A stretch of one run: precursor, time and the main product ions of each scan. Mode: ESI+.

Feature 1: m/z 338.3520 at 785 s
peak_mz      Rel. Int.
=========================
55.0598      8
67.0589      13
69.0741      57
71.0889      10
72.0845      8
77.0421      17
79.0588      45
81.0739      84
82.0774      8
83.0547      10
83.0895      100
84.0866      8
85.1068      12
86.0648      24
86.1004      11
91.0589      23
93.0740      94
94.0794      10
95.0900      99
97.0694      53
97.1058      92
98.1060      13
100.0813     29
107.0897     67
109.1065     31
111.0868     25
111.1210     17
114.0963     17
121.1073     47
125.1018     9
135.1218     28
139.1168     21
149.1398     18
265.0319     11
281.0580     9
296.3461     9

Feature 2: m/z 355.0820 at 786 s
peak_mz      Rel. Int.
=========================
73.0509      62
74.0534      6
75.0481      3
88.0302      3
113.0843     1
116.0589     2
178.9727     5
192.9861     2
207.0035     4
222.9428     14
223.9505     2
225.0111     3
240.9613     2
241.9505     2
248.9894     1
250.9763     100
251.9760     23
252.9568     32
253.9485     1
253.9612     8
254.9364     4
254.9566     1
254.9679     1
255.9638     2
257.9093     2
267.0082     72
268.0062     16
268.9908     34
269.0181     3
269.9849     2
270.9731     3
271.9776     1
272.9471     2
285.0228     4
296.9399     2
324.9992     3

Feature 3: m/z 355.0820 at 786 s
peak_mz      Rel. Int.
=========================
73.0509      79
74.0515      6
88.0273      3
116.0565     3
147.0784     2
165.9818     1
178.9690     1
192.9871     1
194.9646     1
206.9997     4
208.0015     2
222.9450     14
223.9319     1
223.9495     1
224.9264     2
240.9578     2
250.9771     100
251.9769     23
252.9595     37
253.9585     3
253.9787     1
254.9383     11
258.9147     1
267.0068     91
267.0850     1
268.0067     15
268.9914     40
269.9897     7
270.0196     1
270.9628     3
272.0034     2
282.2877     1
285.0181     5
287.0194     1
323.0092     1

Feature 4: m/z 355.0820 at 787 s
peak_mz      Rel. Int.
=========================
73.0510      80
74.0501      5
75.0498      3
116.0596     3
165.9803     1
178.9713     4
180.9715     1
191.0142     1
207.0025     4
208.9979     2
222.9435     18
223.9463     3
224.9347     1
240.9577     4
248.9951     1
250.9767     100
251.9781     15
252.9594     40
253.9561     7
254.9442     9
255.9332     1
256.9256     2
257.9074     1
267.0082     77
268.0078     20
268.0801     2
268.9953     20
269.9875     8
270.9777     6
285.0167     4
286.0205     1

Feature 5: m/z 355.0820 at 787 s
peak_mz      Rel. Int.
=========================
73.0504      70
74.0539      5
88.0798      1
178.9717     5
192.9734     1
192.9942     1
207.0029     4
207.0375     1
222.9428     12
224.9353     3
240.9236     1
240.9485     2
248.9937     2
250.9764     100
251.9759     20
252.9601     45
253.9595     6
254.9372     9
254.9558     3
255.9390     3
256.9130     3
267.0075     76
268.0089     17
268.9949     27
269.9893     4
270.9793     5
285.0187     6
286.0181     2
287.0167     1
322.8886     1

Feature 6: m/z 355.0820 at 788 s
peak_mz      Rel. Int.
=========================
73.0509      71
74.0511      4
75.0479      2
178.9713     6
192.9836     1
207.0031     4
222.9447     15
223.9453     3
224.9429     2
240.9516     2
248.9939     2
250.9763     100
251.9769     16
252.9615     37
253.9593     7
254.9430     9
255.9410     2
256.9206     1
267.0077     76
268.0078     15
268.9924     27
269.9922     5
270.9742     3
272.1076     1
285.0217     3
325.0003     1

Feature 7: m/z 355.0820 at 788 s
peak_mz      Rel. Int.
=========================
73.0509      74
74.0513      5
75.0479      3
178.9724     3
194.9735     1
207.0006     3
207.0131     1
222.9439     16
223.9465     3
224.9180     1
224.9425     1
240.9601     1
248.9969     1
250.9760     100
251.9759     18
252.9597     39
253.9539     7
254.9386     10
267.0082     70
268.0108     16
268.9914     27
269.0142     5
269.9857     2
270.0111     1
270.9732     2
270.9957     1
285.0210     2
286.0220     1

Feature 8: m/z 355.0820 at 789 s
peak_mz      Rel. Int.
=========================
73.0507      67
74.0522      4
75.0477      3
116.0566     1
178.9722     4
192.9903     2
207.0023     3
207.0433     1
207.9992     1
222.9447     13
224.9238     3
224.9477     1
225.0143     1
240.9565     2
248.9914     2
250.9761     100
251.9772     17
252.9585     43
253.9614     7
254.9410     9
255.9380     2
267.0087     73
268.0081     17
268.9935     27
269.9890     5
270.0083     1
270.9914     1
285.0200     3

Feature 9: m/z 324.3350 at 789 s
peak_mz      Rel. Int.
=========================
69.0737      1
84.0852      1
86.1006      52
87.1035      2
112.0810     1
140.1125     2
142.1276     3
156.1441     3
170.1589     1
250.9878     3
267.0217     2
268.9951     1
283.0580     1
324.3360     100

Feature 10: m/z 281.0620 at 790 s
peak_mz      Rel. Int.
=========================
73.0490      16
117.0755     13
124.0391     10
128.1056     15
134.0246     20
135.1021     10
150.0527     15
178.9733     20
179.0018     15
180.9509     42
191.0141     16
192.9837     14
192.9934     14
194.9663     33
196.9463     20
196.9808     13
196.9991     10
201.0479     14
202.0596     14
203.0105     27
205.0213     29
206.9937     13
207.0052     29
210.0903     11
220.9691     13
222.9361     21
224.9208     14
241.9635     12
248.9982     50
250.9780     100
252.9543     77
254.9310     35
265.0285     14
267.0102     28
268.0073     12
268.9945     11

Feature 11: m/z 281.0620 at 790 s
peak_mz      Rel. Int.
=========================
96.0458      12
115.0073     8
118.0123     6
124.0902     6
134.1012     9
134.9951     7
145.0724     6
151.0324     15
164.9584     9
178.9724     45
180.9492     16
192.9883     17
194.9988     7
202.0525     16
203.0129     14
205.0212     28
207.0099     9
222.9432     62
224.9269     12
225.0183     16
238.9226     11
239.9261     20
240.9498     8
248.9973     64
249.9959     8
250.0082     15
250.9648     37
250.9811     100
252.9562     39
252.9772     12
254.9362     7
265.0331     28
267.0013     6
267.0139     15
268.9862     12
277.0496     6

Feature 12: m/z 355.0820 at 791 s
peak_mz      Rel. Int.
=========================
73.0508      68
74.0516      5
75.0468      1
178.9701     4
207.0013     5
222.9444     16
223.9438     2
224.9363     3
240.9545     2
250.9762     100
251.9766     15
252.9587     44
253.9584     6
254.9346     5
254.9538     3
255.9360     2
267.0078     76
268.0080     17
268.9944     30
269.9939     5
270.9794     4
285.0186     3
286.0214     1

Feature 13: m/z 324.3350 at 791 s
peak_mz      Rel. Int.
=========================
69.0743      2
84.0843      2
85.1040      1
86.1005      51
87.1049      2
95.0907      1
112.0807     1
140.1121     1
142.1275     3
156.1442     3
170.1586     1
207.0276     1
222.9417     1
249.9985     1
250.9874     6
251.9760     1
252.9615     3
254.9334     1
266.0313     1
267.0224     3
268.0220     1
268.9940     1
283.0552     2
324.3360     100

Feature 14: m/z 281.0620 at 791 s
peak_mz      Rel. Int.
=========================
72.0494      9
83.0928      6
106.0733     10
110.9612     7
115.0612     9
120.0528     6
121.0456     7
129.0686     6
130.0800     7
133.0221     7
134.0956     7
134.1047     12
178.9702     43
181.0957     7
186.1161     8
191.0042     10
191.0268     19
192.9840     25
193.0242     6
194.9651     10
202.0489     16
208.9930     9
209.0394     6
222.9448     53
223.9612     15
224.9263     15
236.9598     6
238.9341     12
248.9960     100
249.9974     32
250.9794     77
252.9551     56
258.9245     11
265.0315     33
267.0112     23
267.0289     7

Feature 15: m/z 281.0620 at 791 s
peak_mz      Rel. Int.
=========================
88.0843      6
93.0661      11
96.0471      9
106.0730     8
108.0811     8
115.0565     12
117.0737     7
118.0837     6
134.0840     13
134.1018     22
137.0482     8
172.0935     8
178.9743     26
180.9485     12
191.0044     15
192.1062     6
194.9659     11
194.9876     21
196.9665     8
205.0250     21
206.9999     24
207.9998     9
222.9471     30
224.9274     11
243.9304     11
248.9951     46
249.9916     11
250.9820     100
251.9733     12
252.9439     19
252.9604     37
254.9420     7
254.9541     8
265.0291     16
266.9931     8
268.9882     15

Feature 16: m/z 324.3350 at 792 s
peak_mz      Rel. Int.
=========================
69.0743      1
84.0846      2
86.1006      45
87.1032      3
87.1171      1
95.0884      1
140.1123     2
142.1272     1
156.1447     3
170.1570     1
178.9718     1
193.0075     1
205.0232     1
207.0249     1
222.9448     1
249.9960     2
250.9868     13
251.9729     1
251.9963     1
252.9586     4
252.9795     1
254.9512     1
265.0280     1
266.0276     1
267.0221     8
268.0026     1
268.9887     1
269.0240     1
270.9679     1
282.0598     1
283.0586     4
324.3355     100

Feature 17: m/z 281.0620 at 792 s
peak_mz      Rel. Int.
=========================
73.0490      15
79.0543      12
102.0446     8
118.9990     5
124.0937     6
133.0196     40
133.0960     6
134.1004     37
134.9956     9
156.0574     9
165.0839     15
168.0840     7
178.9691     46
180.9690     15
183.0752     9
191.0061     8
192.9919     11
194.9677     8
203.0116     9
205.0275     39
207.0004     20
222.9424     44
223.0137     6
223.9654     11
224.9197     22
225.9574     6
242.1148     8
242.9304     8
249.0010     28
249.9928     18
250.9733     100
252.9563     54
253.9803     8
265.0244     9
267.0132     25
268.9884     8

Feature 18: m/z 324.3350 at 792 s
peak_mz      Rel. Int.
=========================
69.0742      1
71.0891      1
84.0849      1
85.1041      1
86.1007      46
87.1048      1
95.0891      1
140.1125     1
141.1172     1
142.1266     2
156.1446     3
170.1599     1
192.9959     1
206.0197     1
207.0229     2
209.0376     1
222.9429     1
224.9178     1
248.9989     3
249.9956     3
250.9885     14
251.9758     1
251.9993     1
252.9558     6
253.9581     1
254.9508     1
266.0315     1
267.0061     3
267.0239     9
268.0056     1
268.9874     2
269.0043     1
283.0582     2
284.0582     1
324.3361     100

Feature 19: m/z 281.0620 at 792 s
peak_mz      Rel. Int.
=========================
104.9858     12
117.0769     12
124.0906     9
129.0733     9
133.0203     14
134.0999     41
134.9982     8
137.0420     15
162.9707     25
169.0872     7
178.9716     21
179.0021     11
179.9729     13
192.0080     9
192.9870     8
194.9893     10
203.0031     8
205.0268     17
206.0264     9
207.0106     16
221.0822     11
222.9444     25
224.1563     11
224.9198     8
240.0499     7
240.9497     8
248.9964     71
250.0020     8
250.9788     100
251.1017     12
251.9767     23
252.9552     45
265.0309     27
266.0178     11
267.0092     20
268.9856     11

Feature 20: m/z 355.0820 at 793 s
peak_mz      Rel. Int.
=========================
73.0507      69
74.0519      4
75.0482      2
178.9700     4
192.9874     2
194.9692     1
196.9782     1
207.0039     4
207.0402     1
222.9437     15
223.9442     3
224.9210     1
224.9411     1
240.9494     3
248.9967     1
250.9759     100
251.9766     21
252.9613     43
253.9575     7
254.9431     11
255.9363     2
256.9286     1
267.0082     78
268.0080     16
268.9942     32
269.9894     5
270.9744     4
285.0203     2

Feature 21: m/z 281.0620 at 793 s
peak_mz      Rel. Int.
=========================
73.0507      12
79.0608      12
105.0741     9
106.0705     12
117.0714     8
133.0173     8
134.1033     12
146.0842     10
150.0523     15
151.0322     18
164.9713     10
165.9827     14
178.9728     38
179.0189     9
188.1222     8
191.0090     19
192.9832     8
194.9651     18
195.9647     10
203.0100     8
205.0221     20
206.9937     8
207.0045     14
207.0394     9
208.9816     15
210.1378     10
222.9405     41
223.9440     8
224.9261     10
248.9952     72
250.9787     74
251.9734     9
252.9548     100
265.0216     38
267.0063     16
270.9679     15

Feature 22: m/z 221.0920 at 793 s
peak_mz      Rel. Int.
=========================
73.0501      6
85.0490      1
106.9686     1
115.0107     2
116.0112     2
119.0031     8
122.9887     1
133.0189     6
134.9941     6
135.0333     2
137.0190     1
151.0304     2
160.9589     3
162.9743     6
163.9748     1
164.9928     5
165.9950     2
175.9781     2
175.9908     5
176.9746     2
176.9942     4
178.9693     7
180.9899     2
189.0298     5
191.0081     100
191.0870     1
192.0078     14
192.9851     2
193.0037     7
207.0400     29
208.0401     5
209.0160     4
209.0347     4
210.0202     1

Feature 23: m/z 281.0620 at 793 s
peak_mz      Rel. Int.
=========================
79.0608      9
93.0649      6
115.0064     8
115.0541     18
118.0820     6
134.1004     35
151.0255     18
160.0605     8
178.9703     26
179.0136     9
179.9631     8
180.9632     13
181.0107     10
191.0089     12
192.9837     29
194.9691     14
200.0996     10
203.0092     15
205.0249     7
206.9974     18
207.0413     12
209.0204     8
210.9941     12
222.9454     65
224.9269     8
224.9397     7
225.0064     8
238.9566     10
249.0009     34
250.0071     7
250.9761     100
251.0344     7
251.9706     16
252.9565     31
265.0259     17
267.0082     20

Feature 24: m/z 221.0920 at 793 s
peak_mz      Rel. Int.
=========================
73.0511      5
104.9845     2
115.0069     3
115.0639     1
117.0253     1
119.0045     8
133.0182     7
135.0011     3
137.0141     3
146.9442     1
151.0322     2
160.9586     3
162.9768     6
163.9756     1
164.9909     8
165.9930     2
175.9834     4
176.9890     3
178.9715     4
188.9881     2
189.0277     4
190.0271     1
191.0082     100
192.0073     13
192.9850     1
193.0074     4
207.0396     28
208.0386     5
209.0196     9

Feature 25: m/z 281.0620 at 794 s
peak_mz      Rel. Int.
=========================
72.0466      8
91.0586      6
104.0573     6
117.0735     13
133.0238     15
134.1024     19
151.0306     21
165.0791     9
172.0909     6
173.0859     10
176.9865     14
178.9742     31
180.9755     5
191.0033     10
192.9828     13
194.9669     9
203.0128     16
205.0220     9
207.0101     15
207.0394     8
222.1080     6
222.9418     35
224.9161     8
226.1044     6
248.9962     42
249.2659     7
250.9774     100
251.1659     6
252.9484     22
252.9647     13
253.9499     10
254.9333     24
256.9715     6
265.0278     30
267.0113     30
268.9835     19

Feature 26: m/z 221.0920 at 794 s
peak_mz      Rel. Int.
=========================
73.0527      4
104.9875     1
115.0046     4
115.0626     1
116.9881     2
119.0023     12
120.0040     2
133.0179     9
134.0209     2
135.0173     1
137.0135     2
151.0306     2
160.9601     1
162.9747     6
163.9674     2
164.9501     2
164.9716     1
164.9911     7
165.9974     1
175.9849     4
177.9888     1
178.9706     6
179.9664     1
180.9872     1
188.9935     2
189.0284     4
191.0071     100
191.1068     1
192.0080     12
192.1915     1
192.9836     2
193.0060     6
196.9797     2
207.0399     30
208.0398     3
209.0204     7

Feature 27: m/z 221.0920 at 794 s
peak_mz      Rel. Int.
=========================
73.0511      7
104.9890     1
115.0092     2
115.0179     1
117.0216     1
119.0025     11
119.0425     1
128.0688     2
133.0199     13
134.0195     2
134.9984     2
136.9741     1
137.0147     2
145.0523     1
151.0319     2
160.9610     3
162.9741     13
163.9725     2
164.9934     5
175.9839     3
176.9956     3
178.9710     5
179.9726     2
180.9909     2
188.9973     1
189.0286     4
190.0337     1
191.0083     100
191.9784     1
192.0080     12
193.0082     5
207.0382     32
208.0393     4
209.0207     10
209.0425     2
210.0227     1

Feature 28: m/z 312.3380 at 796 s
peak_mz      Rel. Int.
=========================
71.0899      1
72.0484      5
85.1057      1
100.0800     4
102.0962     5
116.1117     11
117.1151     1
130.1279     4
144.1442     1
312.3361     100

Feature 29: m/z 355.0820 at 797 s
peak_mz      Rel. Int.
=========================
73.0509      70
74.0520      5
75.0485      2
178.9708     4
194.9672     1
207.0021     3
222.9444     11
223.9472     2
224.9349     3
250.9770     100
251.9762     16
252.9596     44
253.9578     7
254.9383     7
254.9597     3
255.9347     2
256.9212     1
267.0081     85
268.0094     16
268.9937     30
269.9861     3
270.0094     1
270.9773     5
285.0161     5
313.3396     8

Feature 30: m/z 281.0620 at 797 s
peak_mz      Rel. Int.
=========================
73.0520      9
93.0586      9
100.0789     8
128.1193     8
132.0526     12
132.9292     5
133.0208     6
134.0870     8
134.0997     20
135.0986     10
137.0123     8
146.1111     6
165.0722     17
177.1028     6
178.9726     19
192.9932     9
194.9994     8
201.0377     7
203.0033     7
204.7593     7
205.0223     27
207.0033     11
207.0189     7
209.0332     7
212.9801     7
222.9321     14
222.9508     23
223.1079     6
240.9553     17
242.9295     6
249.0000     55
250.9803     100
253.9588     7
254.9374     13
267.0069     17
268.9898     17

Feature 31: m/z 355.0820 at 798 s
peak_mz      Rel. Int.
=========================
73.0506      80
74.0517      4
178.9713     5
192.9846     1
207.0025     7
208.0051     1
209.0081     2
222.9434     19
223.9440     3
224.9386     2
240.9545     2
250.9760     100
251.9764     21
252.9604     40
253.9531     7
253.9773     2
254.9340     8
254.9522     5
255.9404     2
267.0082     98
268.0092     17
268.9950     29
269.9854     5
270.9829     4
285.0176     6
286.0173     2
313.3362     8
325.0005     1

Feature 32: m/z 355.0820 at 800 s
peak_mz      Rel. Int.
=========================
73.0507      86
74.0528      6
75.0498      2
88.0260      1
101.0467     1
116.0611     2
178.9712     4
179.9710     1
192.9886     2
195.9727     2
207.0016     4
207.0206     1
208.0066     1
222.9437     17
223.9417     4
224.9463     2
226.8953     1
240.9537     2
250.9765     100
251.9753     24
252.9552     37
252.9727     15
253.9572     7
254.9365     9
256.9248     2
267.0072     93
268.0091     23
268.9923     37
269.9990     6
270.9673     6
285.0202     4
313.3457     3
314.3401     1
324.9958     2

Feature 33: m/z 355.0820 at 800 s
peak_mz      Rel. Int.
=========================
73.0509      72
74.0533      3
88.0247      3
95.0908      2
165.9818     2
178.9698     3
191.0032     1
192.9870     2
194.9651     1
194.9845     2
207.0029     5
222.9416     11
223.9392     1
224.9352     2
248.9930     1
249.9910     1
250.9761     100
251.9730     20
252.9558     37
253.9603     12
254.9307     4
254.9551     7
255.9402     3
267.0084     88
268.0087     22
268.9964     27
269.9970     6
270.9648     2
270.9760     1
270.9885     3
285.0157     6
286.0147     3
313.3404     1
329.1106     1

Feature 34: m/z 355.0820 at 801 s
peak_mz      Rel. Int.
=========================
73.0503      69
74.0517      4
75.0466      6
85.0478      1
88.0239      6
91.0592      2
99.0687      2
116.0578     4
123.1149     1
133.1029     1
142.9402     2
166.9884     3
194.9593     2
195.1621     1
207.0040     6
212.9757     1
222.9435     14
223.9448     2
224.9229     3
240.9578     3
250.9764     100
251.9755     29
252.9575     42
253.9625     11
254.9424     8
255.9384     2
256.9219     2
267.0073     81
267.2880     1
268.0087     22
268.9930     38
269.9912     6
270.9825     9
285.0242     6
313.3389     3
324.9929     2

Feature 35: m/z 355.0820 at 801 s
peak_mz      Rel. Int.
=========================
73.0506      64
74.0495      3
74.0560      2
75.0475      2
93.0756      2
116.0573     2
165.9803     2
166.9826     2
178.9730     5
196.9574     1
199.9635     2
207.0025     5
207.0356     2
208.0027     1
222.9448     13
224.9247     4
224.9438     1
240.9554     2
242.9540     2
248.9943     4
250.9760     100
251.9749     17
252.9607     43
253.9550     9
254.9402     7
255.9390     2
256.9087     1
267.0084     71
268.0075     13
268.9914     31
270.9889     3
272.9709     2
274.9779     2
285.0222     5
313.3284     3
343.1794     2

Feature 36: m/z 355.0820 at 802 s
peak_mz      Rel. Int.
=========================
73.0508      68
74.0480      3
74.0574      2
75.0350      2
75.0502      3
99.0647      2
116.0585     4
121.1085     1
147.0688     2
165.9806     1
166.9902     1
178.9693     3
179.9660     2
190.9978     1
192.9881     4
194.9632     2
207.0021     4
222.9415     14
224.9318     6
240.9508     4
250.9754     100
251.9746     19
252.9598     45
253.9522     2
253.9775     3
254.9340     9
254.9547     4
256.9118     1
256.9339     2
267.0077     87
268.0073     18
268.9937     32
269.9897     6
270.9807     7
287.0209     2
324.9987     5

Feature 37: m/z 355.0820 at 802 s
peak_mz      Rel. Int.
=========================
73.0506      84
74.0430      4
74.0536      7
75.0492      3
77.0111      2
88.0248      3
88.0819      2
116.0566     6
178.9685     3
193.0268     2
207.0046     5
207.0383     3
222.9432     22
223.9460     4
224.9340     3
238.9340     2
240.9408     3
248.9903     2
250.9757     100
251.0459     3
251.9743     17
252.9567     40
253.9645     5
254.9336     9
255.9314     3
257.9422     2
267.0086     91
268.0099     19
268.9913     30
269.0161     2
269.9924     2
285.0222     9
302.2384     2
313.3408     3
314.9648     2
341.0198     4

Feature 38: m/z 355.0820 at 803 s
peak_mz      Rel. Int.
=========================
73.0502      84
74.0462      2
74.0518      2
75.0285      2
79.0586      2
88.0274      3
116.0589     11
165.9813     4
166.9909     2
167.9777     3
178.9737     5
194.9649     3
207.0033     4
219.0942     2
222.9442     9
223.9405     3
224.9243     3
240.9596     3
250.9755     100
251.9758     30
252.9608     39
253.9539     9
254.9415     10
254.9723     2
255.9517     3
267.0090     97
268.0072     15
268.9898     37
269.0113     9
269.9835     8
270.9702     4
272.9563     2
285.0192     5
287.0177     3
316.9294     4
325.0044     2

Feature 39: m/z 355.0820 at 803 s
peak_mz      Rel. Int.
=========================
73.0509      83
74.0527      5
75.0493      5
88.0276      9
100.0826     2
116.0577     4
139.8853     2
166.9865     8
175.0694     2
178.9718     10
207.0074     3
207.0418     4
208.0145     2
222.9488     10
223.9515     2
224.9187     2
226.9222     2
240.9687     3
246.1432     3
250.9761     100
251.9748     15
252.9615     65
253.9519     4
253.9818     3
254.9390     13
255.9399     3
255.9630     2
267.0089     91
268.0121     22
268.9785     8
269.0045     28
269.9904     7
270.0357     4
270.9620     10
270.9883     4
325.0020     4

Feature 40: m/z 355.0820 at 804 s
peak_mz      Rel. Int.
=========================
73.0500      62
74.0550      4
75.0290      3
88.0829      3
97.1074      4
109.1017     3
113.0846     3
116.0579     3
148.0670     2
168.9917     3
178.9648     3
187.1924     2
208.0068     3
208.7902     3
208.9963     3
222.9401     8
224.9461     4
240.9520     3
247.7777     2
250.9764     100
251.9758     28
252.9609     52
253.9454     3
253.9662     7
254.9465     7
267.0085     56
268.0083     15
268.9790     11
269.0061     17
269.9893     8
270.9823     3
272.9709     3
285.0202     3
286.0237     2
324.9983     6
326.2267     2
